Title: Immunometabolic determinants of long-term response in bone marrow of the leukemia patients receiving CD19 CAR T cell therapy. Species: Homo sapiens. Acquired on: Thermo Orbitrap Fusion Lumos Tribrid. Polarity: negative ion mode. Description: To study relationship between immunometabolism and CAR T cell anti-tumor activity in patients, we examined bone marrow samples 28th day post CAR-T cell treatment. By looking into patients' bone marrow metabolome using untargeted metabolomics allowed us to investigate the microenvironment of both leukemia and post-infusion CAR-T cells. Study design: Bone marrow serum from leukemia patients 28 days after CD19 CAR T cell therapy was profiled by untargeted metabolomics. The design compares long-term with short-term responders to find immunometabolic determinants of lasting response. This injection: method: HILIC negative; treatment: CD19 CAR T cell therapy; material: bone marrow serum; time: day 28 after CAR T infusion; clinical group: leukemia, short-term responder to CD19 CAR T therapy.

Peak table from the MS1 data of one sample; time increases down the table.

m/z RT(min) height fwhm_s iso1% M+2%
87.0451 1.68 6.9e4 16 - -
159.1027 1.69 8.5e5 26 9 -
578.3473 1.69 7.6e5 21 - -
263.0231 1.69 4.6e5 12 - -
143.0714 1.69 2.9e5 29 - -
509.2889 1.69 1.3e5 17 - -
161.0455 1.69 1.3e5 23 - -
505.3136 1.69 8.8e4 11 - -
528.3101 1.69 8.3e4 12 - -
499.7595 1.69 8.2e4 13 - -
669.3902 1.69 7.5e4 4 - -
195.0663 1.70 3.1e5 8 - -
581.3661 1.70 2.4e5 20 - -
151.0707 1.70 8.3e4 40 - -
94.9950 1.70 7.2e4 26 - -
112.0153 1.71 3.8e5 29 - -
530.3024 1.71 1.8e5 38 - -
605.4073 1.71 1.1e5 14 - -
195.1391 1.71 7.0e4 14 - -
129.0309 1.71 7.0e4 4 - -
507.2238 1.72 1.4e5 13 - -
297.1245 1.72 1.1e5 26 - -
552.3317 1.72 7.7e4 15 - -
466.3623 1.73 7.6e4 8 - -
288.0400 1.74 1.6e5 19 39 -
227.1653 1.74 7.8e4 4 - -
153.9816 1.75 9.9e4 16 - -
142.0203 1.75 9.9e4 25 - -
166.0509 1.75 9.0e4 18 - -
155.0615 1.76 5.5e5 24 11 -
258.1791 1.76 2.4e5 7 - -
281.1758 1.76 2.1e5 25 - -
389.2336 1.76 2.1e5 7 - -
91.0553 1.76 1.9e5 7 - -
279.1589 1.76 8.4e4 17 - -
327.1910 1.76 7.5e4 19 - -
213.1132 1.76 7.0e4 9 - -
214.1448 1.77 9.9e4 11 - -
225.0436 1.77 7.3e4 5 - -
445.1905 1.78 2.0e5 18 29 -
125.0356 1.79 6.8e5 7 - -
612.2620 1.79 8.8e4 28 - -
144.0501 1.79 7.6e4 11 - -
345.1709 1.79 7.5e4 10 - -
239.0854 1.80 8.5e5 16 - -
353.2699 1.80 2.3e5 9 - -
305.1757 1.80 1.7e5 14 - -
271.0936 1.80 1.0e5 8 - -
269.1758 1.81 1.9e5 37 - -
112.9992 1.81 1.1e5 27 - -
132.0454 1.81 8.4e4 29 - -
329.1526 1.81 7.0e4 33 - -
160.9373 1.82 2.6e5 10 - -
174.9340 1.82 1.6e5 77 - -
258.0077 1.82 1.1e5 14 - -
367.0372 1.82 9.6e4 7 - -
240.0832 1.82 7.8e4 7 - -
241.0870 1.83 3.3e5 7 - -
351.2542 1.83 1.4e5 12 - -
163.0401 1.83 1.2e5 25 - -
331.0607 1.83 7.6e5 8 16 -
394.0563 1.83 1.3e5 6 - -
83.0251 1.84 1.6e5 20 - -
216.8538 1.84 1.4e5 26 - -
461.1242 1.84 9.9e4 11 - -
211.0723 1.87 4.5e5 9 - -
194.9886 1.88 1.1e5 45 - -
158.9451 1.89 2.4e5 80 - -
268.9973 1.89 2.0e5 13 - -
129.0311 1.89 7.6e4 8 - -
151.0513 1.90 7.4e5 9 10 -
102.0097 1.90 2.2e5 8 - -
207.0510 1.90 9.1e4 52 - -
400.2496 1.90 8.6e4 7 - -
253.1347 1.92 3.0e5 46 - -
160.9373 1.92 2.7e5 5 - -
158.9467 1.92 1.3e5 73 - -
317.0997 1.92 1.0e5 12 - -
255.1602 1.93 4.6e5 21 15 -
327.2542 1.93 4.2e5 9 20 -
281.1147 1.93 9.7e4 8 - -
341.2335 1.93 9.6e4 22 - -
387.1411 1.93 9.3e4 13 - -
293.0547 1.93 8.0e4 7 - -
295.2278 1.93 7.5e4 9 - -
168.0567 1.93 7.3e4 29 - -
435.3117 1.93 7.3e4 7 - -
316.1191 1.94 2.3e5 6 - -
164.0353 1.94 1.9e5 12 - -
463.3070 1.94 1.5e5 20 40 -
211.0472 1.94 7.8e4 5 - -
119.0501 1.94 7.7e4 6 - -
224.1373 1.95 1.5e5 10 - -
129.0450 1.95 1.2e5 8 - -
367.2491 1.96 9.0e4 28 - -
353.2162 1.96 7.9e4 20 - -
407.1691 1.96 7.8e4 37 - -
653.4243 1.96 6.8e4 13 - -
219.0775 1.97 4.8e5 53 14 -
171.0564 1.97 3.5e5 40 16 -
279.0986 1.97 2.3e5 47 - -
289.1058 1.97 1.3e5 9 - -
285.8879 1.97 1.1e5 35 - -
287.2228 1.97 1.0e5 15 - -
271.9630 1.97 8.1e4 38 - -
423.2392 1.97 7.5e4 18 - -
223.1340 1.98 9.9e5 10 - -
211.0588 1.98 9.8e5 40 - -
450.0940 1.98 3.7e5 10 29 41
130.0617 1.98 1.8e5 19 - -
406.1042 1.98 9.5e4 11 - -
157.0077 1.98 8.4e4 5 - -
296.0205 1.98 7.1e4 17 - -
189.0114 1.98 6.9e4 16 - -
129.0645 1.99 2.7e5 14 - -
259.1915 1.99 1.1e5 11 - -
649.3928 1.99 6.9e4 13 - -
419.1691 2.00 1.4e5 10 - -
389.0914 2.00 1.1e5 13 - -
179.1442 2.00 1.0e5 14 - -
231.0514 2.01 1.9e5 14 - -
297.0746 2.01 1.6e5 13 - -
257.0780 2.01 1.5e5 12 - -
222.9919 2.02 4.2e5 13 - -
129.0629 2.02 4.0e5 23 - -
299.0170 2.02 2.4e5 22 - -
147.0299 2.02 1.2e5 23 - -
265.0305 2.02 9.6e4 35 - -
422.2554 2.02 8.7e4 17 - -
335.0986 2.02 8.7e4 16 - -
225.0437 2.02 8.0e4 17 - -
445.1145 2.02 7.5e4 9 - -
624.3893 2.03 7.2e5 16 40 -
228.9808 2.03 2.3e5 28 - -
650.4050 2.03 1.9e5 17 39 -
433.1460 2.03 7.4e4 10 - -
85.0659 2.04 2.2e5 17 - -
652.4206 2.04 1.8e5 17 - -
303.0722 2.04 1.3e5 17 - -
380.0184 2.04 7.9e4 14 - -
672.3902 2.04 7.0e4 6 - -
153.0898 2.04 6.9e4 20 - -
101.0608 2.05 7.2e5 19 - -
128.8549 2.07 7.4e4 11 - -
160.9373 2.08 2.3e5 9 - -
268.9735 2.08 1.4e5 28 - -
190.0510 2.08 1.3e5 44 - -
129.0525 2.09 5.3e5 5 - -
187.0144 2.09 1.9e5 29 - -
129.0696 2.10 7.6e4 12 - -
490.2000 2.11 7.5e4 7 - -
307.1036 2.12 4.1e5 12 15 -
267.0850 2.12 4.0e5 22 - -
369.2284 2.12 1.2e5 53 - -
172.0404 2.13 5.7e5 46 - -
216.0335 2.13 2.6e5 17 - -
123.9020 2.13 1.2e5 20 - -
265.1081 2.13 1.1e5 23 - -
253.0637 2.13 8.5e4 7 - -
134.0472 2.14 6.9e4 10 - -
207.0873 2.16 1.6e5 10 - -
132.8677 2.16 6.9e4 10 - -
338.2702 2.17 1.9e5 10 - -
317.1502 2.19 9.5e4 16 - -
135.9709 2.19 8.4e4 116 - -
241.0118 2.19 8.1e4 6 - -
98.9491 2.19 6.9e4 10 - -
360.1367 2.20 1.0e6 17 20 -
420.1581 2.20 9.9e5 16 24 -
119.9760 2.20 9.7e5 43 - -
263.9498 2.20 2.1e5 44 - -
610.3735 2.20 1.8e5 10 - -
343.2492 2.20 8.5e4 8 - -
285.9999 2.21 1.1e6 242 - -
194.9058 2.21 1.5e5 2 - -
88.0040 2.21 7.5e4 5 - -
293.0771 2.21 6.9e4 6 - -
288.0128 2.22 1.8e5 238 - -
179.0714 2.22 8.5e4 31 - -
185.9625 2.22 7.9e4 43 - -
288.0185 2.22 7.6e4 9 - -
290.1762 2.23 9.2e4 60 - -
253.0696 2.23 7.6e4 7 - -
407.2806 2.24 3.3e5 13 - -
178.8153 2.24 1.0e5 8 - -
356.1717 2.24 8.1e4 18 - -
157.1234 2.24 7.1e4 19 - -
136.8917 2.25 5.3e5 21 - -
195.1391 2.25 8.9e4 40 - -
241.0834 2.25 7.7e4 13 - -
275.1075 2.26 2.6e5 16 - -
283.9994 2.26 2.6e5 13 - -
431.2109 2.26 1.7e5 16 - -
336.2546 2.26 1.2e5 8 - -
761.5826 2.26 1.1e5 21 - -
316.1469 2.27 4.9e5 17 - -
331.1917 2.27 1.2e5 14 - -
528.3100 2.27 8.5e4 16 - -
365.2335 2.27 8.4e4 20 - -
265.9469 2.27 7.3e4 37 - -
155.0018 2.28 8.2e5 69 - -
156.9446 2.28 6.6e5 74 - -
315.1463 2.28 3.3e5 32 - -
135.8947 2.28 2.2e5 16 - -
365.2676 2.28 1.8e5 18 - -
280.0615 2.28 1.6e5 9 - -
212.9109 2.28 1.5e5 12 - -
118.9327 2.28 1.3e5 53 - -
147.9465 2.28 1.1e5 20 - -
132.9002 2.28 1.0e5 20 - -
375.1795 2.28 9.8e4 21 - -
281.9595 2.28 9.0e4 19 - -
255.0877 2.28 7.9e4 5 - -
184.0517 2.28 7.7e4 6 - -
117.9324 2.28 6.7e4 36 - -
111.0088 2.29 1.7e5 24 - -
187.0976 2.29 1.7e5 20 - -
310.1745 2.29 1.6e5 19 - -
325.2021 2.29 1.1e5 58 - -
359.2078 2.29 9.5e4 20 - -
298.2470 2.29 9.0e4 24 - -
408.2842 2.29 9.0e4 10 - -
295.2278 2.29 8.5e4 21 - -
299.0751 2.29 7.9e4 18 - -
279.9615 2.29 7.5e4 12 - -
207.0121 2.29 6.9e4 7 - -
240.0429 2.30 7.8e5 10 16 -
582.3782 2.30 7.2e5 26 - -
239.0350 2.30 3.3e5 9 - -
298.1197 2.30 1.9e5 16 - -
121.0444 2.30 1.9e5 20 - -
405.2649 2.30 1.8e5 14 - -
485.7438 2.30 1.3e5 21 - -
187.0512 2.30 1.1e5 37 - -
257.0456 2.30 1.0e5 9 - -
255.1140 2.30 9.5e4 13 - -
311.0464 2.30 9.1e4 6 - -
368.0955 2.30 8.9e4 8 - -
243.1237 2.30 8.5e4 16 - -
225.1496 2.30 8.0e4 27 - -
257.1395 2.30 7.6e4 16 - -
311.2229 2.30 7.4e4 12 - -
505.3138 2.30 6.8e4 9 - -
555.3503 2.31 7.3e5 25 - -
246.5766 2.31 6.9e5 12 - -
401.0881 2.31 6.1e5 7 21 -
289.9924 2.31 4.7e5 232 - -
160.9374 2.31 3.8e5 40 - -
145.0870 2.31 3.7e5 17 - -
265.1478 2.31 3.7e5 18 - -
263.9399 2.31 3.6e5 18 - -
247.0728 2.31 2.8e5 12 - -
243.1602 2.31 2.7e5 33 - -
277.1831 2.31 2.7e5 20 - -
158.9498 2.31 2.4e5 6 - -
185.0125 2.31 2.4e5 14 - -
215.0020 2.31 2.1e5 21 - -
72.9931 2.31 1.7e5 22 - -
311.2957 2.31 1.7e5 16 - -
186.1136 2.31 1.6e5 18 - -
299.1865 2.31 1.4e5 27 - -
185.0819 2.31 1.4e5 18 - -
199.0071 2.31 1.4e5 22 - -
255.0300 2.31 1.3e5 6 - -
337.2364 2.31 1.2e5 16 - -
355.1586 2.31 1.2e5 8 - -
295.1819 2.31 1.2e5 16 - -
313.1751 2.31 1.2e5 21 - -
223.9969 2.31 1.2e5 13 - -
227.1652 2.31 1.1e5 25 - -
115.0151 2.31 1.1e5 7 - -
319.2312 2.31 1.1e5 20 - -
227.0924 2.31 1.0e5 29 - -
115.0477 2.31 1.0e5 15 - -
164.0798 2.31 1.0e5 16 - -
254.9610 2.31 9.9e4 11 - -
100.9259 2.31 9.8e4 34 - -
241.1810 2.31 9.8e4 23 - -
218.0458 2.31 9.5e4 17 - -
127.0400 2.31 9.1e4 23 - -
142.0203 2.31 9.0e4 50 - -
173.0819 2.31 9.0e4 22 - -
112.9550 2.31 8.8e4 20 - -
182.0319 2.31 8.6e4 27 - -
99.0451 2.31 7.6e4 8 - -
119.0169 2.32 1.1e6 25 - -
118.9268 2.32 4.3e5 52 - -
179.0382 2.32 3.8e5 14 - -
111.0451 2.32 1.8e5 9 - -
233.0303 2.32 1.6e5 37 - -
111.0312 2.32 1.5e5 14 - -
167.0350 2.32 1.3e5 13 - -
157.0507 2.32 1.2e5 19 - -
329.2335 2.32 1.1e5 14 - -
213.1132 2.32 1.1e5 18 - -
284.0832 2.32 1.1e5 52 - -
138.9707 2.32 9.9e4 29 - -
214.0581 2.32 9.2e4 8 - -
351.2184 2.32 9.1e4 35 - -
112.0041 2.32 8.3e4 11 - -
209.1546 2.32 8.0e4 20 - -
343.2128 2.32 7.9e4 10 - -
636.3506 2.32 7.6e4 4 - -
158.9351 2.32 7.6e4 6 - -
501.2821 2.32 7.3e4 7 - -
201.0769 2.32 7.0e4 6 - -
94.9807 2.33 7.3e5 27 - -
149.0244 2.33 3.0e5 28 - -
214.9654 2.33 2.4e5 9 - -
214.1448 2.33 1.4e5 14 - -
95.9522 2.33 1.2e5 21 - -
232.9791 2.33 1.1e5 11 - -
166.0510 2.33 7.8e4 29 - -
267.1602 2.33 7.8e4 38 - -
207.0873 2.33 7.4e4 7 - -
148.0404 2.34 1.0e6 30 - -
172.0880 2.34 8.9e5 24 - -
99.9258 2.34 7.9e5 73 - -
445.1144 2.34 2.6e5 7 - -
127.9989 2.34 2.4e5 9 - -
145.0142 2.34 1.9e5 17 - -
118.9921 2.34 1.7e5 41 - -
299.2592 2.34 1.6e5 16 - -
112.9992 2.34 1.5e5 16 - -
178.2958 2.34 1.4e5 10 - -
317.1144 2.34 1.2e5 6 - -
346.0000 2.34 1.1e5 14 - -
132.9234 2.34 1.0e5 58 - -
115.9207 2.34 9.3e4 56 - -
142.9821 2.34 9.3e4 10 - -
383.1897 2.34 8.9e4 9 - -
509.3451 2.34 8.6e4 10 - -
363.2541 2.34 7.8e4 6 - -
139.0150 2.34 7.2e4 13 - -
241.1082 2.34 7.0e4 20 - -
172.9579 2.35 1.1e6 12 - -
309.1711 2.35 9.0e5 18 - -
163.0765 2.35 8.5e5 14 - -
216.0778 2.35 7.9e5 25 15 -
154.9477 2.35 5.8e5 17 - -
283.0799 2.35 5.6e5 53 - -
229.1445 2.35 5.5e5 10 17 -
196.9943 2.35 4.8e5 13 - -
220.1469 2.35 4.5e5 19 - -
99.0087 2.35 3.6e5 20 - -
162.0197 2.35 3.1e5 17 - -
312.2546 2.35 2.8e5 8 - -
173.0091 2.35 2.8e5 17 - -
253.1446 2.35 2.7e5 13 - -
256.9609 2.35 2.6e5 10 - -
222.1582 2.35 2.3e5 18 - -
351.1638 2.35 2.2e5 17 - -
310.2389 2.35 2.0e5 10 - -
146.0459 2.35 1.9e5 14 - -
71.0502 2.35 1.6e5 16 - -
142.9986 2.35 1.6e5 10 - -
171.0775 2.35 1.6e5 17 - -
269.0820 2.35 1.2e5 15 - -
277.1443 2.35 1.2e5 16 - -
267.9462 2.35 1.2e5 17 - -
285.9790 2.35 1.1e5 14 - -
221.0308 2.35 1.0e5 18 - -
136.9912 2.35 9.9e4 31 - -
353.2162 2.35 9.7e4 21 - -
283.2724 2.35 9.3e4 13 - -
192.1155 2.35 8.5e4 5 - -
226.1448 2.35 8.3e4 12 - -
211.0977 2.35 7.7e4 50 - -
193.1597 2.35 7.3e4 15 - -
161.0357 2.35 7.3e4 23 - -
480.3100 2.36 1.0e6 43 27 -
232.9247 2.36 6.5e5 10 - -
157.0870 2.36 5.7e5 16 - -
217.0424 2.36 4.2e5 18 - -
228.1604 2.36 3.5e5 16 - -
471.7286 2.36 3.4e5 20 - -
291.1999 2.36 2.7e5 21 - -
583.3819 2.36 2.6e5 24 - -
279.6143 2.36 2.5e5 16 36 -
500.2789 2.36 2.2e5 20 - -
201.1132 2.36 2.1e5 29 - -
478.2943 2.36 2.0e5 21 - -
154.0371 2.36 1.7e5 16 - -
556.3529 2.36 1.6e5 22 - -
173.9575 2.36 1.4e5 9 - -
484.7360 2.36 1.4e5 21 - -
524.2788 2.36 1.3e5 20 - -
233.0569 2.36 1.2e5 24 - -
76.9700 2.36 1.2e5 22 - -
251.0958 2.36 1.1e5 19 - -
215.1288 2.36 1.1e5 23 - -
314.9281 2.36 8.8e4 7 - -
97.0659 2.36 8.6e4 31 - -
292.8917 2.36 8.5e4 8 - -
157.0367 2.36 8.5e4 21 - -
174.9547 2.36 8.4e4 10 - -
211.1339 2.36 8.4e4 14 - -
245.1031 2.36 7.9e4 12 - -
170.0823 2.36 7.7e4 8 - -
183.0118 2.36 7.5e4 14 - -
